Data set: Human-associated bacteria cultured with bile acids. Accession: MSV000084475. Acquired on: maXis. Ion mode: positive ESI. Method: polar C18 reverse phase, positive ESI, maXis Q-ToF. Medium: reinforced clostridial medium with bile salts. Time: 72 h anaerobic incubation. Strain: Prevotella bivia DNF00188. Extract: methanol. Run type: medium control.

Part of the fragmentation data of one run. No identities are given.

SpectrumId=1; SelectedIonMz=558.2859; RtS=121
m/z|int
525.093|9
464.179|9
432.235|9
431.235|11
430.226|91
417.179|12
416.112|10
389.134|9
343.109|12
304.116|11
300.085|9
284.153|28
274.134|9
261.155|9
260.151|31
258.129|13
256.151|14
253.121|11
248.099|9
247.102|31
242.105|14
237.084|9
228.127|9
223.094|11
207.097|15
186.090|9
173.061|11
172.067|12
171.062|100
159.081|15
147.065|28
143.067|20
130.033|24
129.089|9
86.076|32
86.040|14

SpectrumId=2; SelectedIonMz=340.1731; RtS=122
m/z|int
326.137|18
324.141|18
323.137|73
317.040|31
306.110|20
305.127|40
299.157|14
288.094|23
287.107|15
271.169|18
267.120|16
266.115|100
255.128|16
249.087|30
248.106|32
244.155|26
244.117|19
227.092|41
221.095|15
197.089|18
188.056|38
186.072|18
175.107|31
157.095|17
155.075|37
130.033|39
129.086|20
127.068|16
120.063|47
116.051|27
115.067|18
110.054|92
102.038|20
86.077|41
86.039|25
84.061|15

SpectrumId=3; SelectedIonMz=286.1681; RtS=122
m/z|int
266.131|8
253.118|8
243.129|7
241.130|8
231.026|8
229.138|11
211.044|9
189.114|10
187.103|8
171.048|8
168.147|9
166.125|8
163.010|7
160.002|8
158.070|16
156.061|16
156.021|8
155.099|7
155.069|7
154.064|8
154.045|8
148.049|8
143.103|24
142.050|6
136.046|7
129.084|13
128.055|9
127.070|100
125.091|9
125.032|6
123.037|7
116.053|16
110.053|21
95.034|9
85.058|7
84.061|32

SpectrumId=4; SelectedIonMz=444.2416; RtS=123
m/z|int
442.243|3
358.103|3
312.159|4
283.119|2
269.116|3
256.146|3
246.129|6
244.118|45
237.090|3
231.104|6
230.103|100
227.095|9
214.080|3
213.147|4
213.075|22
212.090|3
203.136|2
200.059|4
198.116|3
188.057|6
185.151|13
173.113|12
171.134|2
171.063|5
167.069|3
148.060|3
147.064|14
143.102|4
141.086|3
133.042|8
131.063|4
130.032|8
129.089|6
116.054|4
110.054|3
86.077|24

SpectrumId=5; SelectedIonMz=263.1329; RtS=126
m/z|int
245.158|3
244.154|5
211.136|4
207.073|2
200.992|2
197.032|2
195.100|3
195.063|12
188.058|4
177.104|3
167.067|16
157.118|3
154.922|2
151.007|2
150.044|6
146.044|6
142.053|2
140.902|2
133.016|4
130.071|4
129.087|4
122.042|3
120.063|4
110.053|6
109.079|2
109.048|3
108.049|2
104.035|8
98.956|4
94.045|3
87.080|7
86.116|2
86.077|100
85.063|3
84.062|12
84.022|7

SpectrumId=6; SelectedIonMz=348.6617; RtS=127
m/z|int
341.123|11
340.121|17
322.106|11
292.098|13
249.091|13
244.117|10
235.074|15
233.090|14
229.090|13
227.020|10
211.093|10
207.103|18
207.075|10
205.087|28
201.111|27
173.114|18
173.074|10
166.077|14
161.062|11
158.082|11
157.084|100
155.080|16
147.100|17
147.062|13
146.042|13
136.061|22
129.085|28
129.052|11
120.065|14
116.053|73
110.054|65
104.037|20
101.053|20
86.076|46
84.061|12
84.026|31

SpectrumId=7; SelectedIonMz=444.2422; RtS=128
m/z|int
246.126|3
245.120|13
244.119|100
231.104|5
230.103|19
228.096|2
227.090|17
213.073|4
185.153|6
173.115|37
148.068|3
147.062|64
133.044|3
131.037|2
130.034|24
129.089|5
129.051|3
128.089|6
127.073|2
116.054|2
101.050|2
87.079|2
87.036|3
86.077|20
86.041|2
84.025|7

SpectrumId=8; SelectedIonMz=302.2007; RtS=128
m/z|int
259.148|9
249.124|8
246.056|11
227.048|11
216.920|8
207.110|9
203.075|8
199.167|27
189.115|15
186.965|9
183.097|12
180.063|8
178.111|8
172.105|12
171.065|14
169.118|8
165.079|8
161.063|8
160.066|9
155.068|15
151.074|8
143.063|27
136.049|9
132.087|19
132.043|8
129.087|17
127.069|10
126.113|8
115.068|11
112.058|9
110.044|12
102.076|8
87.082|9
86.077|100
84.060|17
84.026|25

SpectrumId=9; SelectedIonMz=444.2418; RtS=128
m/z|int
329.169|2
245.121|13
244.119|100
231.106|2
230.102|12
227.092|11
213.071|4
201.110|2
198.112|4
173.114|32
157.087|3
155.068|3
148.063|6
147.061|67
133.044|3
130.035|24
128.091|2
115.069|2
87.036|3
86.077|18
84.060|2
84.026|4

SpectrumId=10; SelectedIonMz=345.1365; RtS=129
m/z|int
343.176|21
340.119|6
284.132|37
274.112|6
263.135|13
262.130|10
225.115|8
205.089|13
201.108|8
192.078|6
187.093|8
181.051|6
173.114|22
169.088|16
157.082|17
155.068|21
153.053|7
147.099|33
143.103|10
139.072|9
139.034|6
137.066|11
136.060|100
132.064|9
130.047|16
129.086|36
120.063|7
119.032|9
112.070|10
110.052|25
104.033|10
102.035|6
91.034|8
86.077|19
84.061|32
82.047|10

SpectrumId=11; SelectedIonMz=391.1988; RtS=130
m/z|int
357.194|23
355.180|12
339.186|13
338.163|6
313.189|7
310.179|7
309.171|64
307.153|22
281.105|6
263.166|12
255.099|8
231.129|7
230.128|100
216.110|21
212.119|18
210.100|8
199.106|6
196.118|12
189.075|48
188.027|6
187.093|7
182.101|8
177.095|6
172.084|7
164.093|43
155.067|9
150.082|6
143.065|8
120.066|15
116.051|13
108.024|8
102.036|8
86.079|16
84.061|15
84.025|11
81.012|7

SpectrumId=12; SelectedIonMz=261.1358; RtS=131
m/z|int
256.950|4
244.153|6
220.077|5
217.121|5
207.114|5
201.088|4
197.152|6
195.061|10
192.029|8
180.030|4
169.085|4
167.067|22
158.120|6
151.038|5
147.100|7
142.034|5
136.060|8
133.014|14
132.083|11
130.084|7
130.036|14
129.085|8
122.045|7
120.065|13
115.069|8
114.036|4
110.052|10
103.037|8
95.041|12
87.081|6
86.076|100
86.039|5
85.066|8
84.061|47
84.025|52
82.031|4

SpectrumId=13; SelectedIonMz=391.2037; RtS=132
m/z|int
358.202|8
357.196|20
355.188|17
340.185|7
339.185|12
337.176|9
321.166|8
310.175|8
309.177|56
308.169|7
307.155|33
263.171|13
260.103|10
241.119|9
232.137|6
231.128|10
230.130|100
216.110|11
215.137|7
212.119|36
196.119|9
196.090|9
194.104|9
189.077|21
177.088|17
164.095|15
150.078|11
147.061|7
135.066|7
126.074|7
120.064|9
116.053|14
86.077|9
86.041|26
84.061|15
84.024|15

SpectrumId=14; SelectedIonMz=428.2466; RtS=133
m/z|int
400.216|12
375.197|9
371.151|9
365.703|8
345.161|11
331.104|9
317.158|10
297.150|9
245.124|34
244.118|100
234.145|10
227.092|19
223.097|11
207.053|9
206.031|9
183.100|12
173.085|8
167.069|10
166.071|11
166.049|8
157.122|26
156.067|12
155.066|13
147.060|92
145.037|11
143.099|9
130.033|18
129.087|40
127.070|12
114.052|21
112.024|9
88.020|11
86.078|26
86.041|12
84.061|17
84.024|22

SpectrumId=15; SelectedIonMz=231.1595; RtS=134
m/z|int
229.142|4
215.979|2
198.010|2
183.097|3
170.047|2
158.908|3
156.099|3
142.054|2
138.078|4
129.082|6
118.066|3
117.056|12
116.053|94
110.053|4
98.026|2
87.081|12
86.077|100
85.029|3
84.062|9
84.024|17
83.039|5
77.020|3

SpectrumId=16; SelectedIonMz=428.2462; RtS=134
m/z|int
369.191|3
320.064|3
291.126|3
266.137|4
245.125|13
244.120|100
237.093|4
227.092|10
226.112|7
211.098|3
209.078|3
195.072|4
185.116|4
171.065|3
157.119|14
155.065|6
150.044|4
148.066|6
147.061|63
143.101|5
139.072|4
131.042|3
130.036|14
129.086|8
127.067|4
120.067|5
115.070|3
114.048|3
110.055|3
101.052|4
99.028|5
87.080|3
86.077|16
86.038|4
84.062|5
84.023|4

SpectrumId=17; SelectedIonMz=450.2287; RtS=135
m/z|int
450.227|100
436.230|8
433.196|11
412.217|8
409.189|10
406.207|8
405.204|12
368.180|9
364.176|17
363.693|8
336.138|9
319.173|10
316.133|8
305.022|8
302.162|10
270.101|9
268.168|8
253.108|16
227.113|9
225.109|10
221.111|8
208.096|9
205.085|10
201.109|8
197.089|9
189.111|12
155.066|14
143.063|13
141.087|8
136.058|16
132.087|11
129.086|19
110.053|10
99.070|10
86.075|11
84.063|8

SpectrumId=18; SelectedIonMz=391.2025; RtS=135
m/z|int
373.187|4
356.181|3
355.179|19
310.177|5
309.171|23
308.158|3
307.158|18
263.164|4
260.108|4
242.092|3
231.130|7
230.128|100
216.112|7
213.124|5
212.117|15
196.121|3
194.106|9
194.067|3
189.074|10
167.067|6
164.092|14
161.053|4
159.076|3
150.074|4
129.085|7
128.090|6
122.050|3
120.065|4
116.053|9
110.052|6
102.037|4
86.076|13
86.041|9
84.063|4
84.024|3
82.046|3

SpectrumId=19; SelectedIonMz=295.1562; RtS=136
m/z|int
291.073|9
239.025|9
231.112|18
197.083|10
196.095|9
195.074|11
186.081|17
175.106|12
174.075|13
172.028|10
166.073|31
166.053|9
165.037|22
156.061|14
150.035|9
148.061|9
140.066|13
136.059|31
132.062|13
130.070|15
130.052|14
130.033|13
129.085|57
121.068|14
120.063|84
112.069|17
111.059|12
110.055|51
107.031|13
102.037|14
100.004|14
93.025|13
86.077|100
84.941|18
84.061|46
84.026|24

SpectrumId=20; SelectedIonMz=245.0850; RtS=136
m/z|int
233.035|6
223.152|7
218.097|9
218.017|6
217.126|12
206.057|6
202.025|7
198.960|6
197.166|7
197.080|100
196.110|6
181.084|10
172.096|6
169.081|10
164.040|6
158.081|6
157.091|6
152.044|7
151.069|6
147.032|6
141.048|43
130.030|9
129.085|23
128.009|6
123.038|10
120.065|21
114.047|13
110.054|36
104.040|6
95.038|5
93.023|6
86.077|12
86.053|6
84.059|24
84.025|15
81.025|6

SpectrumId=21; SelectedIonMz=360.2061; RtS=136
m/z|int
293.163|14
254.155|17
253.020|11
249.087|13
247.116|12
245.106|30
232.137|12
231.116|10
227.099|13
226.108|13
221.092|13
207.098|10
203.088|25
199.170|26
192.968|12
191.114|11
187.093|18
182.106|12
181.049|12
171.062|11
167.069|12
158.064|12
156.060|11
155.068|18
143.102|14
130.091|18
129.087|59
116.055|29
115.068|16
113.053|11
112.070|22
111.073|14
110.053|44
86.077|100
84.061|68
84.025|31

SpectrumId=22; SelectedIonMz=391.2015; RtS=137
m/z|int
373.190|3
356.182|7
355.179|15
310.184|4
309.172|9
308.159|4
307.158|23
263.168|5
248.143|5
231.133|9
230.128|100
229.148|4
212.117|19
194.108|5
189.075|12
184.083|4
173.082|3
168.085|3
167.068|5
166.109|3
164.094|10
150.075|4
143.068|3
129.087|11
128.091|4
120.065|9
116.053|11
111.058|4
110.054|17
102.036|4
98.078|5
96.025|4
86.077|11
86.040|4
84.060|11
84.025|4

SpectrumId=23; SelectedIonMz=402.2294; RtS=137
m/z|int
271.135|10
244.120|14
235.106|10
232.119|21
229.120|10
225.145|12
211.102|12
201.105|13
197.112|8
197.091|16
193.095|8
189.075|8
175.105|12
173.111|9
172.101|9
171.100|50
171.063|9
169.084|8
157.088|14
155.068|27
143.064|9
141.089|9
141.048|8
136.061|11
133.045|100
130.093|12
129.085|79
127.070|29
120.063|14
115.069|19
110.054|43
102.035|10
86.076|46
86.040|16
84.062|33
84.025|17

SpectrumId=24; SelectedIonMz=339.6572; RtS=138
m/z|int
326.135|8
323.139|9
304.153|10
300.107|7
287.122|7
266.113|7
252.088|5
249.091|7
248.101|5
244.121|5
227.093|6
187.061|6
178.092|6
177.089|55
175.105|29
171.061|10
159.062|5
158.077|14
156.061|6
155.074|6
143.068|11
136.062|6
130.080|6
129.086|22
121.066|11
120.064|100
116.053|6
115.071|6
113.054|5
112.070|8
110.053|28
102.036|5
86.076|8
86.040|28
84.062|18
84.025|8

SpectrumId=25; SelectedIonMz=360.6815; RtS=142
m/z|int
360.684|13
355.156|7
337.144|10
289.153|7
273.128|5
272.126|12
253.119|7
251.142|12
244.123|10
235.108|12
227.104|5
226.111|8
223.144|6
209.080|8
199.169|7
183.136|11
176.105|12
175.104|12
166.047|5
157.092|6
156.063|9
147.098|7
143.106|6
136.060|18
130.069|7
129.086|100
120.064|8
116.054|65
112.068|5
111.056|5
110.054|88
102.038|7
86.077|62
86.040|6
84.061|33
84.025|21

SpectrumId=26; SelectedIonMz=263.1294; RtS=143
m/z|int
263.129|19
260.191|4
244.154|33
210.149|4
203.075|5
195.139|5
183.133|5
178.121|4
176.064|6
175.076|6
166.076|7
157.120|17
156.063|11
150.048|5
148.102|5
147.098|15
138.047|6
136.059|15
133.018|5
130.071|29
130.048|10
129.085|41
120.064|44
116.052|5
115.067|5
112.069|6
112.023|5
110.054|34
103.036|5
102.036|4
98.042|11
91.035|15
86.077|100
86.040|5
84.061|66
84.023|12

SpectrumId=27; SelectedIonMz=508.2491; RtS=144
m/z|int
508.251|15
437.211|3
420.205|3
419.198|8
392.208|3
391.204|15
373.191|2
254.141|2
228.105|4
227.103|29
223.145|2
209.091|9
181.095|3
171.063|2
166.047|5
156.061|4
138.050|2
136.061|3
129.085|7
120.063|3
111.056|6
110.054|100
93.025|2
86.077|18
86.041|3
84.061|4
84.024|3

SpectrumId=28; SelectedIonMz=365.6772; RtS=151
m/z|int
355.196|13
349.198|14
323.201|12
315.171|20
289.107|11
272.125|43
255.098|14
254.144|15
244.155|76
240.124|13
235.108|18
233.155|11
221.117|31
216.086|12
215.130|14
207.096|18
205.094|12
199.096|12
195.063|18
187.130|13
171.100|13
169.120|23
167.066|55
166.073|13
157.119|13
143.103|17
136.061|47
130.091|12
130.034|17
129.086|70
120.063|85
116.052|12
112.066|12
110.052|28
86.077|100
84.061|58

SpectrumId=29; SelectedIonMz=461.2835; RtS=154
m/z|int
330.189|5
269.149|4
267.122|5
252.146|5
251.140|57
240.085|4
234.118|4
230.145|6
229.142|19
224.148|8
223.144|92
221.117|13
212.119|4
211.133|6
206.118|7
205.088|4
183.135|17
179.123|9
178.121|36
173.114|5
171.101|5
157.083|9
138.050|6
136.060|7
129.086|9
120.064|17
116.054|6
112.070|4
111.056|5
110.054|100
104.036|5
95.042|6
93.025|5
86.077|25
84.060|9
83.039|5

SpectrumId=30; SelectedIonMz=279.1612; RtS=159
m/z|int
166.071|5
136.059|9
121.067|10
120.064|100
119.032|4
107.032|11
103.036|8
91.035|4
87.079|3
86.077|42

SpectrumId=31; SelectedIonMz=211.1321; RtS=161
m/z|int
211.130|40
195.082|4
183.135|16
168.060|5
167.108|8
167.050|7
166.106|7
156.146|4
155.135|6
155.064|6
154.058|100
153.051|9
138.112|20
137.091|9
134.044|3
126.024|5
121.990|4
121.063|8
121.047|3
120.064|36
115.947|3
114.073|17
113.055|7
110.044|4
108.060|4
104.037|4
103.035|21
100.022|4
99.001|8
98.039|15
96.030|3
87.082|5
86.077|25
84.941|17
84.060|4
84.012|4

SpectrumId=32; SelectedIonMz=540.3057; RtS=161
m/z|int
538.304|3
537.300|13
523.278|3
520.293|4
519.288|3
502.260|10
454.233|5
440.244|4
417.737|3
409.239|10
391.230|8
331.152|5
316.183|6
312.184|5
308.189|14
294.175|4
264.118|6
230.102|6
229.144|5
228.125|13
216.130|11
215.127|100
211.132|9
201.131|9
200.127|63
199.097|5
195.101|3
183.134|4
183.100|13
155.105|10
141.088|7
129.086|4
126.075|5
126.037|4
120.062|4
86.077|23

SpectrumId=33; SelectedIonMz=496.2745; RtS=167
m/z|int
379.194|5
352.197|12
351.195|68
328.211|6
283.131|5
268.159|4
267.110|13
266.144|5
266.106|100
254.138|8
251.132|4
240.159|5
238.106|15
231.159|8
229.147|13
211.133|11
203.083|6
197.117|5
184.141|5
183.136|94
183.062|18
169.119|11
169.050|7
155.069|14
141.049|4
130.036|4
129.085|12
127.068|7
121.067|7
120.064|14
115.069|7
113.053|7
110.054|10
104.034|4
86.077|28
84.059|5

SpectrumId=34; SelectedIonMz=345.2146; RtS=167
m/z|int
331.167|3
330.186|4
324.225|3
291.210|2
287.177|4
279.136|5
261.125|9
252.144|12
251.141|100
234.112|8
233.128|5
230.152|6
229.144|36
224.149|8
223.144|73
217.139|3
214.118|3
212.090|2
211.134|5
207.120|2
206.117|5
197.089|2
183.137|10
179.122|2
178.121|21
172.099|3
166.048|15
138.051|6
132.087|3
116.053|21
112.068|2
111.058|5
110.054|92
86.077|16

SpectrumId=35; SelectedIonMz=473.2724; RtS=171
m/z|int
342.180|2
263.130|6
246.124|2
245.118|8
231.155|3
230.148|18
229.144|100
218.126|5
217.123|39
215.128|3
201.111|3
184.142|2
183.137|10
171.063|2
120.064|15
110.055|3
86.077|14
84.027|2

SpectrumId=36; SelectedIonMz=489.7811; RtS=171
m/z|int
454.246|15
453.242|23
437.213|4
426.240|4
425.244|13
408.219|5
376.166|7
341.159|6
340.155|55
339.192|4
327.203|16
326.200|49
323.131|6
245.118|4
244.122|4
243.101|6
235.132|4
230.147|17
229.145|100
227.108|6
226.108|42
225.088|4
213.116|6
201.112|11
198.110|5
183.135|7
174.116|6
173.114|48
136.061|6
129.086|5
128.090|6
126.040|7
120.066|5
116.053|8
115.070|9
86.077|14

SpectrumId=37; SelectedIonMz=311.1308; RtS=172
m/z|int
311.132|11
301.067|4
273.067|4
272.170|5
261.142|4
252.080|4
247.065|3
242.112|4
238.111|15
233.089|4
217.122|5
205.084|19
191.132|4
185.007|3
173.988|4
164.058|8
152.066|6
148.102|4
147.053|9
146.044|16
137.064|7
136.060|100
135.052|6
131.079|4
130.054|5
121.068|11
120.063|79
119.033|15
116.054|4
114.024|10
113.018|21
110.052|4
108.037|5
107.031|40
91.036|19
85.022|4

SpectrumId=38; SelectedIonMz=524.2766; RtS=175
m/z|int
509.238|3
508.237|18
486.266|3
480.246|3
472.290|3
455.270|3
426.209|18
425.708|49
425.206|100
395.147|4
377.679|9
377.178|20
376.678|35
360.681|4
358.212|3
356.144|2
321.147|3
284.144|3
268.089|3
267.088|4
263.133|3
246.120|3
245.108|9
217.123|12
199.132|12
172.138|12
171.135|75
169.120|3
167.104|3
155.062|2
136.059|3
127.070|3
126.038|6
120.063|5
98.042|7
86.074|4

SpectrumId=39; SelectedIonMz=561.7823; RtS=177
m/z|int
551.228|3
527.301|5
519.263|3
512.758|3
512.251|3
463.220|3
462.225|3
431.714|6
431.218|14
430.714|23
383.181|4
365.211|6
361.188|10
360.186|7
337.215|4
264.132|5
263.130|16
252.085|5
246.117|4
245.117|25
244.118|6
236.135|10
235.133|75
230.103|23
229.146|7
218.126|8
217.123|48
214.092|3
212.111|3
137.064|10
136.060|100
129.086|3
120.063|13
102.039|4
91.037|3
86.076|13

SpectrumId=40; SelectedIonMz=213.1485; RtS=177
m/z|int
211.135|4
190.004|5
187.110|4
185.148|8
184.027|5
183.137|8
170.090|7
169.126|10
168.123|13
167.140|3
156.073|10
153.056|5
151.109|4
140.128|100
139.061|5
135.086|4
126.093|5
126.079|5
125.059|3
115.070|6
115.006|3
114.074|30
113.022|7
111.072|5
101.064|5
100.056|5
99.032|5
98.077|4
95.031|6
86.078|43
84.940|15
84.061|33
83.031|5
81.052|13
79.033|3
